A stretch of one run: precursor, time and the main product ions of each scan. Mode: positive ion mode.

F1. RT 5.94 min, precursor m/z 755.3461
strong (>30%): 755.3476 753.4966
medium (5-30%): 753.3680 696.3332 695.3271 635.3030 575.2808 314.2203 253.1952 197.1349

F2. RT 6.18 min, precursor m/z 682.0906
strong (>30%): 680.4293 680.1061 679.3897 674.7554 385.1805 247.2081 221.1402 177.1125 133.0860 89.0606

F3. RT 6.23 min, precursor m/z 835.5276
strong (>30%): 835.5234 833.0438 832.5501 177.1117 133.0867 89.0602
medium (5-30%): 833.5545 291.2295 227.2023 221.1392

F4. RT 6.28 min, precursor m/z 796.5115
strong (>30%): 796.5118
weak (<5%): 794.4769 793.9782 793.4777 792.5599 595.3287 228.2053 227.2021

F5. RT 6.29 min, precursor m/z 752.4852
strong (>30%): 752.4856
weak (<5%): 749.9546 749.4518 551.3032 227.2012

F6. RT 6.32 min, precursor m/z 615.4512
strong (>30%): 227.2013
medium (5-30%): 615.4505 598.4245 597.4205 228.2047 133.0863
weak (<5%): 89.0597

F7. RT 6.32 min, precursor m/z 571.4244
strong (>30%): 227.2013
medium (5-30%): 571.4259 554.3975 553.3953 228.2046
weak (<5%): 133.0863 89.0599

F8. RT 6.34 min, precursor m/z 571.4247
strong (>30%): 227.2014
medium (5-30%): 571.4248 553.3945 228.2046
weak (<5%): 554.3990 133.0858 89.0599

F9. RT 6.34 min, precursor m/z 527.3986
strong (>30%): 227.2014
medium (5-30%): 527.3979 509.3695 228.2047
weak (<5%): 510.3738 133.0858

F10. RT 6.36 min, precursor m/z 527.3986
strong (>30%): 227.2012
medium (5-30%): 527.3980 510.3734 509.3684 228.2047
weak (<5%): 133.0864

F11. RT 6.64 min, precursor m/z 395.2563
strong (>30%): 395.2585
medium (5-30%): 393.2040 377.2870
weak (<5%): 392.2050 345.7913 345.1968 330.2590 324.3663 305.1372 121.1069

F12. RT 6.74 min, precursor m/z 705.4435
strong (>30%): 705.4416
medium (5-30%): 703.4005 702.4031 227.2051 89.0606
weak (<5%): 703.5350 701.5076 409.2734 228.2084 131.0961

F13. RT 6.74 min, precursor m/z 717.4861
strong (>30%): 715.9592 715.4686 714.5335 655.6591 326.2733 291.2373 221.1318 133.0992 95.0845 89.0586

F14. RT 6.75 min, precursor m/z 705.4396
strong (>30%): 705.4396
weak (<5%): 703.5010 703.3676 702.4950 227.2046 221.1405 184.0728 177.1161 133.0841 89.0601

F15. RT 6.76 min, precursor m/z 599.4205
strong (>30%): 227.2013
medium (5-30%): 599.4175 228.2057
weak (<5%): 271.2262 255.2336 205.1079

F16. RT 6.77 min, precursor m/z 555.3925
strong (>30%): 227.2017
medium (5-30%): 555.3953 553.3382 255.2295 228.2051 89.0596
weak (<5%): 553.2930

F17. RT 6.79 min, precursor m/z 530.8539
strong (>30%): 529.2997 255.2344
medium (5-30%): 458.2737 457.2797 381.2602 303.1070 256.2363 177.1138 133.0856 89.0619

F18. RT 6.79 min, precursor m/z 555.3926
strong (>30%): 227.2012
medium (5-30%): 553.3340 257.2248 255.2349 229.2075 228.2043
weak (<5%): 544.3472 493.3129 369.3389 133.0889

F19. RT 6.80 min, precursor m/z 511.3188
strong (>30%): 511.3178 255.2334 227.2014
medium (5-30%): 465.3436 256.2380 228.2031 177.1123 133.0850 89.0602
weak (<5%): 188.1043

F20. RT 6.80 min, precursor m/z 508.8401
strong (>30%): 255.2320 227.2011
medium (5-30%): 507.2913 256.2373 228.2048 133.0863 89.0614
weak (<5%): 508.8405 465.3450 177.1119

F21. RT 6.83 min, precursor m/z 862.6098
strong (>30%): 862.6099 255.2330
medium (5-30%): 256.2358 133.0867 89.0598
weak (<5%): 845.5825 177.1134

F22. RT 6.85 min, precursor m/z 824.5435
strong (>30%): 824.5435
weak (<5%): 820.5859 595.3311 256.2376 255.2321

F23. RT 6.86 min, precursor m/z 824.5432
strong (>30%): 824.5426
weak (<5%): 820.5945 595.3297 256.2361 255.2340

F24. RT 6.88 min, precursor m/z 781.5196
strong (>30%): 779.5131
medium (5-30%): 781.5195

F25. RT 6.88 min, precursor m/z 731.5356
strong (>30%): 255.2325
medium (5-30%): 731.5346 713.5051 256.2357 133.0858
weak (<5%): 89.0598

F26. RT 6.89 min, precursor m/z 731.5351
strong (>30%): 255.2323
medium (5-30%): 731.5334 713.5043 256.2355 133.0863
weak (<5%): 714.5136 89.0598

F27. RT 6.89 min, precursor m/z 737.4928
strong (>30%): 735.4869
medium (5-30%): 737.4935

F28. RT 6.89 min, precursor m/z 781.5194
strong (>30%): 779.5129
medium (5-30%): 781.5208

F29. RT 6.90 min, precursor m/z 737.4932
strong (>30%): 735.4874
medium (5-30%): 737.4933

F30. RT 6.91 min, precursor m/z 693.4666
strong (>30%): 691.4611
medium (5-30%): 693.4667

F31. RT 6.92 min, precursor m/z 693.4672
strong (>30%): 691.4609
medium (5-30%): 693.4675

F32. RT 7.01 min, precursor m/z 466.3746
strong (>30%): 255.2330
medium (5-30%): 449.3488 256.2345
weak (<5%): 466.3709 450.3523

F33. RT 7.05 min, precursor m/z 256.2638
strong (>30%): 256.2608
medium (5-30%): 244.1304 195.1227 167.0617 153.0919 137.0507 123.1163 121.0670 85.1000 83.0882

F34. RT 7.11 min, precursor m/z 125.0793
strong (>30%): 98.0743 84.0821

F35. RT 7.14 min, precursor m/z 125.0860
strong (>30%): 125.0820 124.0872
medium (5-30%): 124.0401

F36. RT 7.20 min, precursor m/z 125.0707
strong (>30%): 94.2970 83.0608

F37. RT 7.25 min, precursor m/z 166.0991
strong (>30%): 166.0978 124.0856
medium (5-30%): 148.0874 125.0728 80.9504

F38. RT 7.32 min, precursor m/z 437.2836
strong (>30%): 437.2862 377.2732
medium (5-30%): 435.3120 319.2943 269.2483 113.0895 109.1039
weak (<5%): 317.2468 98.9851 95.0128

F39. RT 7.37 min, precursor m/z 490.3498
strong (>30%): 283.2656
medium (5-30%): 488.8020 488.2957 373.2217 284.2678 188.1038 133.0847 95.0819 89.0622
weak (<5%): 487.3277

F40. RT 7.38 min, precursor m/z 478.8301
strong (>30%): 283.2648
medium (5-30%): 284.2648 283.1976 133.0876 89.0599 85.1046
weak (<5%): 283.2274 276.1564 221.1355 177.1069

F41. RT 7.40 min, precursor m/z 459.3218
strong (>30%): 283.2629
medium (5-30%): 284.2656 221.1326 177.1134 133.0872 89.0586 87.0423
weak (<5%): 310.3157 171.1371 109.1030

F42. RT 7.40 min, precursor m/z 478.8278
strong (>30%): 283.2618
medium (5-30%): 352.2211 284.2664 255.2323 239.2381 133.0860
weak (<5%): 240.2370 210.0981 89.0595 85.0043

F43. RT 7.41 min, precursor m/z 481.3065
strong (>30%): 481.3087
medium (5-30%): 283.2643
weak (<5%): 479.3360 284.2675 239.2330 221.1448 177.1141 166.0944 133.0841 89.0608

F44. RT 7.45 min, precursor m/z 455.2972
strong (>30%): 455.2985
medium (5-30%): 453.7447 399.2303 396.2047 353.1706 308.2616 283.2677 261.1924 144.0763 120.0818

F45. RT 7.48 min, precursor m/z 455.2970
strong (>30%): 455.2993
medium (5-30%): 453.3148 397.2527 353.3270 292.1057 262.0520 218.0271
weak (<5%): 208.1302 192.1782 89.0606

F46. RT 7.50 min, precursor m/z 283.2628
strong (>30%): 283.2657
medium (5-30%): 133.0915 88.0754 81.0682
weak (<5%): 281.2470 247.2353 155.1419 125.0955 96.0883 85.1007

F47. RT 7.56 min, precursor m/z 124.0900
strong (>30%): 124.0872
medium (5-30%): 123.0924
weak (<5%): 124.0416

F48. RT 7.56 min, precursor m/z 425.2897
strong (>30%): 425.2896
medium (5-30%): 423.1286 382.2908 244.1013 191.1021 161.0562 123.1179 120.0971 117.0714 81.0675

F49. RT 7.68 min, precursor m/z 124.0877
strong (>30%): 124.0865
weak (<5%): 83.0589

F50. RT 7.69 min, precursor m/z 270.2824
strong (>30%): 270.2810
medium (5-30%): 180.0834 97.1069
weak (<5%): 253.1815 221.0569 168.0359 143.0870

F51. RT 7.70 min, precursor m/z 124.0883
strong (>30%): 124.0874
weak (<5%): 112.8583 96.0875 84.0440 83.0611

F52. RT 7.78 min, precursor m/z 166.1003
strong (>30%): 166.0981 124.0873
medium (5-30%): 147.0491 125.0768 108.0651
weak (<5%): 148.0885

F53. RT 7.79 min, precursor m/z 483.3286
strong (>30%): 483.3305 481.3506
medium (5-30%): 481.2706 480.5533 410.3353 208.1373 152.1537 117.0914
weak (<5%): 435.3951 309.2867

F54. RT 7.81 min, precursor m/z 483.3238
strong (>30%): 481.3540
medium (5-30%): 481.2860 459.6861 441.2322 326.7343 225.1621 197.1917 171.1339 144.1069 87.0432

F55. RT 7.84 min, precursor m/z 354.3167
strong (>30%): 331.2996
medium (5-30%): 354.3187 332.3018 313.2886 147.0831 123.1148 117.0715 113.0765 101.0429 77.0043

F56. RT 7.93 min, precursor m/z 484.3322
strong (>30%): 311.2943
medium (5-30%): 312.2978 267.2631 166.0902 144.0826 133.0865 81.0685
weak (<5%): 123.1153 95.0857 89.0612

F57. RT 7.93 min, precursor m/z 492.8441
strong (>30%): 311.2957
medium (5-30%): 312.3009 267.2674 177.1140 133.0852 97.0967 89.0617
weak (<5%): 350.2461 146.0939 102.0725

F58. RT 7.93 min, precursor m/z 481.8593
strong (>30%): 311.2937
medium (5-30%): 480.3000 463.3952 312.3023 133.0835 89.0604 87.0478
weak (<5%): 333.1804 267.2694 173.1624

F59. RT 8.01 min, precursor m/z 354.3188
strong (>30%): 354.3152 331.3041
medium (5-30%): 349.3025 332.3060 313.2991 147.0843 131.0899 125.1314 95.0183 75.0272

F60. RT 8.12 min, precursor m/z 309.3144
strong (>30%): 309.3180 123.1166
medium (5-30%): 291.3109 279.1800 269.1415 200.8591 170.8683 137.1303 109.0977

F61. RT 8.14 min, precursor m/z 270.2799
strong (>30%): 270.2806
weak (<5%): 252.2691 184.2050 161.0996 140.1475 84.0903 83.0852 82.0223

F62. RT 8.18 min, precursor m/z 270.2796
strong (>30%): 270.2761
medium (5-30%): 147.1159 109.1015 97.1051 85.1025 83.0859

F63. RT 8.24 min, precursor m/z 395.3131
strong (>30%): 395.3109
medium (5-30%): 393.3174 393.2144 359.0893 312.8147 308.1226 268.1332 227.1978 185.0985 149.1326

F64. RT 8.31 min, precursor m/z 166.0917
strong (>30%): 124.0871
medium (5-30%): 125.0911 125.0709 84.0454

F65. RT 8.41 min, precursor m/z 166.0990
strong (>30%): 166.0955 124.0880
medium (5-30%): 148.0897 83.0590
weak (<5%): 125.0858 125.0681

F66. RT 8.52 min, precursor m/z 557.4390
strong (>30%): 557.4427 555.3832
medium (5-30%): 517.3964 371.0984 292.2318 278.2048 233.1753 145.1261 87.0452
weak (<5%): 117.0922

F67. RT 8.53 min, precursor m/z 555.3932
strong (>30%): 555.3868
medium (5-30%): 553.4162 553.3569 535.5360 267.2593 255.1208 241.1531 225.0165 149.1314 89.0579

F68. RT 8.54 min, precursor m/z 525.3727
strong (>30%): 525.3756
medium (5-30%): 523.6019 523.5359 522.6008 439.1855 285.7827 145.1075 121.0663 117.0867 81.0696

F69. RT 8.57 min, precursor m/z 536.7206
strong (>30%): 282.2792
medium (5-30%): 311.2945 300.3127 299.3036 291.2130 283.2753 175.1254 142.0275 102.0680 87.0424

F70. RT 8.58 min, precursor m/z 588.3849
strong (>30%): 588.3871
medium (5-30%): 586.4319 586.0408 558.0157 233.1713 227.2008 175.1301 173.1511 117.0901 115.1146

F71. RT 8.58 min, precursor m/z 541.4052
strong (>30%): 541.4078
medium (5-30%): 539.4031 516.9071 283.2814 233.1807 227.2009 163.0927 142.0239 117.1040 107.0883

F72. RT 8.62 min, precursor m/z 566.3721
strong (>30%): 566.3752
medium (5-30%): 564.4182 563.3821 327.3387 310.3084 283.2798 282.2803 228.2015 227.2032
weak (<5%): 555.9019

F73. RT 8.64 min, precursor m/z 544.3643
strong (>30%): 544.3607 227.1986
medium (5-30%): 542.4088 541.4018 526.4510 414.4222 233.1777 228.2051 215.1211 121.1003

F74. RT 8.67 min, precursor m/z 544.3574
strong (>30%): 544.3594
medium (5-30%): 541.4136 430.2927 380.2495 264.2822 215.1478 169.1184 140.0960 99.0801 87.0451

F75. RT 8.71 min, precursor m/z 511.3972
strong (>30%): 511.4003 509.5504 508.5479
medium (5-30%): 509.7125 452.8389 339.2944 256.2711 152.0733
weak (<5%): 222.1495 142.9344

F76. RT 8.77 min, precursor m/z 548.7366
strong (>30%): 175.1348 117.0920
medium (5-30%): 545.3525 296.2613 233.1760 199.1735 137.1051 118.0938 108.0866 101.0956

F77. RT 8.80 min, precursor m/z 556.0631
strong (>30%): 554.4058 553.4105 186.1258
medium (5-30%): 233.1732 215.1488 175.1321 117.0921 115.0725 99.0790 81.0322

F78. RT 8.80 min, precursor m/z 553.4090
strong (>30%): 553.4106
medium (5-30%): 551.5236 550.9960 296.2575 282.2829 186.1198 175.1346 117.0892 108.0875 81.0297

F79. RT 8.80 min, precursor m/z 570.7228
strong (>30%): 570.7219
medium (5-30%): 568.5656 546.7079 521.8079 507.6077 325.8396 311.3135 282.2849 237.0818 140.1518

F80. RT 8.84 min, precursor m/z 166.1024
strong (>30%): 166.0986 124.0874
medium (5-30%): 125.0706 84.0441
weak (<5%): 150.0717 148.0883 141.0534 125.0464

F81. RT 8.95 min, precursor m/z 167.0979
strong (>30%): 124.0867
medium (5-30%): 125.0876 125.0732
weak (<5%): 148.0899 127.0712 123.0863 123.0560 107.0592 83.0605

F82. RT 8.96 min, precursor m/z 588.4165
strong (>30%): 588.4151 586.0502 585.4865 572.4415 558.0239 351.2315 334.1778 284.8610 233.1805 117.0936

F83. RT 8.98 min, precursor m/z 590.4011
strong (>30%): 590.4046
medium (5-30%): 588.8770 588.5500 587.5439 585.8839 537.1591 352.2691 310.3145 186.1262 117.0936

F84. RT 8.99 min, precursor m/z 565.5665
strong (>30%): 565.5603 311.3155 310.3121 282.2779 117.0944
medium (5-30%): 327.3447 299.2979 291.2307 204.1554 115.0755

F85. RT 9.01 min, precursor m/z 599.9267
strong (>30%): 599.9188 596.5979 464.3419 83.0850
medium (5-30%): 541.4520 255.2355 162.1032 117.0928 115.0736 103.0751

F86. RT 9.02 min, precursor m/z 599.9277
strong (>30%): 597.4303 377.2339 283.1842 227.2003 200.1262 186.1305 175.1340 131.0704 125.0769 117.0897

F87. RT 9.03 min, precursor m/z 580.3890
strong (>30%): 580.3920
medium (5-30%): 578.5068 577.4531 564.5150 408.2614 389.2485 255.2186 233.1615 227.1971 117.0931

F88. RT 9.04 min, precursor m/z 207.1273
strong (>30%): 207.1235 165.1137
medium (5-30%): 188.1488 166.1158 166.0963 150.0655 149.0729 148.0869 124.0808 101.1345

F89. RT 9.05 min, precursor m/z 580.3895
strong (>30%): 580.3908
medium (5-30%): 438.2927 244.1643 186.1259 175.1353 117.0909
weak (<5%): 578.4091 523.4503 282.2784 98.9832

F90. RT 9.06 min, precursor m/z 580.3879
strong (>30%): 580.3886
medium (5-30%): 577.9037 563.5538 561.5005 560.4606 324.2965 282.2786 281.2970 255.2344 186.1290

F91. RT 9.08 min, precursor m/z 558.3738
strong (>30%): 558.3794 124.0862
medium (5-30%): 556.4138 556.3613 256.2447 255.2325 224.0775 126.0658 123.0928 87.0414

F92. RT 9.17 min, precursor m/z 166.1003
strong (>30%): 166.0982 124.0872
medium (5-30%): 84.0441
weak (<5%): 150.0632 148.0878 126.0754 125.0957 125.0749 124.0541 81.0490

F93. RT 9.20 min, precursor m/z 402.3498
strong (>30%): 402.3509 137.0595
medium (5-30%): 400.2667 384.2736 232.9632 177.0909 176.8963 150.0703 138.0670
weak (<5%): 149.0617

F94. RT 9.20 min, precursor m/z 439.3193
strong (>30%): 98.9834
medium (5-30%): 437.2367 423.4026 423.3538 403.1650 174.0264 173.0233 133.0831 130.0884 97.9873

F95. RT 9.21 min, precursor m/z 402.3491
strong (>30%): 402.3509 137.0578
medium (5-30%): 400.2934 400.2686 178.0935 177.0905 150.0666 138.0661 123.1210 80.0626

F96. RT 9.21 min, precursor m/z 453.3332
strong (>30%): 453.3311 187.0348
medium (5-30%): 451.2198 435.3331 237.1166 233.1348 180.0996 119.0857 98.9836 80.9472

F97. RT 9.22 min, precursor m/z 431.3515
strong (>30%): 431.3553 167.0699 98.9829
medium (5-30%): 429.3743 429.3367 177.0939 168.0781 137.0592 116.9918 80.9771

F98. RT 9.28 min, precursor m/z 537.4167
strong (>30%): 537.4141 282.2816
medium (5-30%): 535.3336 300.3136 299.3039 298.2365 283.2850 281.2945 101.0727 76.0391

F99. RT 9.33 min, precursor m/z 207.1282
strong (>30%): 165.1129
medium (5-30%): 178.0887 166.0980 150.0637 148.0875 124.0844 83.0614

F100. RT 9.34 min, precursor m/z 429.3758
strong (>30%): 429.3736 427.3057 167.0701 165.0922
medium (5-30%): 205.1260 191.1116 165.0523 151.0813 135.0824 109.0994

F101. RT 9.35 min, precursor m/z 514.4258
strong (>30%): 514.4227 512.4350
medium (5-30%): 512.2612 495.4872 493.4802 431.3794 164.1500 148.0484 83.0632 80.9492

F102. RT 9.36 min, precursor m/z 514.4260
strong (>30%): 514.4304
medium (5-30%): 512.4936 512.4597 496.4285 494.4840 198.1073 190.9030 175.1426 168.1044 128.0595

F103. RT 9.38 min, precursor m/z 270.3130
strong (>30%): 270.3159
medium (5-30%): 256.1188 254.2437 252.1963 230.1363 228.1082 199.0736 159.0933 123.0941 85.1001

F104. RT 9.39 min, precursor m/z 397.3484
strong (>30%): 397.3490
medium (5-30%): 395.2103 335.1781 327.2662 273.2516 220.0762 136.1206 125.1320 109.0633 97.0640

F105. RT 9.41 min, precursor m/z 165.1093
strong (>30%): 124.0870
medium (5-30%): 148.0900 125.0680 122.0704 83.0587
weak (<5%): 149.0897 137.0860 137.0657 123.0908 84.0442

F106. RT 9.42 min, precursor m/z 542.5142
strong (>30%): 542.5178 525.5084 524.5063 270.2807 252.2693
medium (5-30%): 507.4971 506.4878 272.2574 271.2824 240.2662

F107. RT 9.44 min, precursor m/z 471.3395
strong (>30%): 471.3409
medium (5-30%): 469.4859 469.3310 438.2300 104.9940 89.0618
weak (<5%): 469.1978 468.2641 422.7505 367.1965

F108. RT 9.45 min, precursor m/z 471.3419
strong (>30%): 471.3394
medium (5-30%): 469.3270 104.9926
weak (<5%): 469.2045 347.1437 327.2143 325.2177 232.7914 165.0892 111.1199

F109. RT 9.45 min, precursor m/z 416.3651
strong (>30%): 416.3644 191.1070 151.0762
medium (5-30%): 413.7195 398.1281 205.1226 165.0919 162.0667 152.0834 150.0649

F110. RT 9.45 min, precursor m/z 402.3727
strong (>30%): 402.3756
medium (5-30%): 400.3069 400.2825 187.1529 186.1439 161.1060 151.1473 147.1163 123.1187 117.0708

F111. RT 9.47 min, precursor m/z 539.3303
strong (>30%): 471.3409 282.2828
medium (5-30%): 537.5179 524.5047 481.2772 472.3433 287.0005 283.2830 281.3007 240.2651

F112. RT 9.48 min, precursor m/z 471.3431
strong (>30%): 471.3397
medium (5-30%): 104.9929
weak (<5%): 469.3123 469.2415 425.3178 406.8820 257.1903 233.9188 223.1160 98.9839

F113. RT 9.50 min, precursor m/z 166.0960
strong (>30%): 166.0987 124.0877
weak (<5%): 148.0887 137.1168 125.0844 84.0435 83.0628

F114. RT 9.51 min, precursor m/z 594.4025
strong (>30%): 594.4063
medium (5-30%): 592.3872 591.9134 488.8319 313.2758 311.3104 310.3094 309.3401 283.2636 85.0408

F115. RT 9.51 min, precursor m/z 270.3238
strong (>30%): 231.1263 230.1363 184.8906 174.1117 146.9095 93.0717 90.9801

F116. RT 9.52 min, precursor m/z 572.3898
strong (>30%): 572.3932
medium (5-30%): 570.4291 570.3120 569.4053 569.3101 430.9725 334.2135 283.2641 216.1336 88.0466

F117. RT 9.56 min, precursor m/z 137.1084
strong (>30%): 137.1073
medium (5-30%): 119.0603 113.8564

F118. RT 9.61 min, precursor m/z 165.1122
strong (>30%): 165.1120 124.0872
medium (5-30%): 148.0848 125.0940 107.0157 83.0608
weak (<5%): 123.0883 121.0791 84.0420

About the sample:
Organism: Homo sapiens
Instrument: maXis impact HD
Study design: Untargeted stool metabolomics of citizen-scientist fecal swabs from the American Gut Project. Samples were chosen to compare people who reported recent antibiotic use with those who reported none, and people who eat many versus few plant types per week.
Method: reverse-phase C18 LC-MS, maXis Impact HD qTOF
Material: stool (fecal swab)
Extract: 90% ethanol-water
Data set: American Gut Phase 1 - Metabolomics
Keywords: human, stool, fecal, metabolome
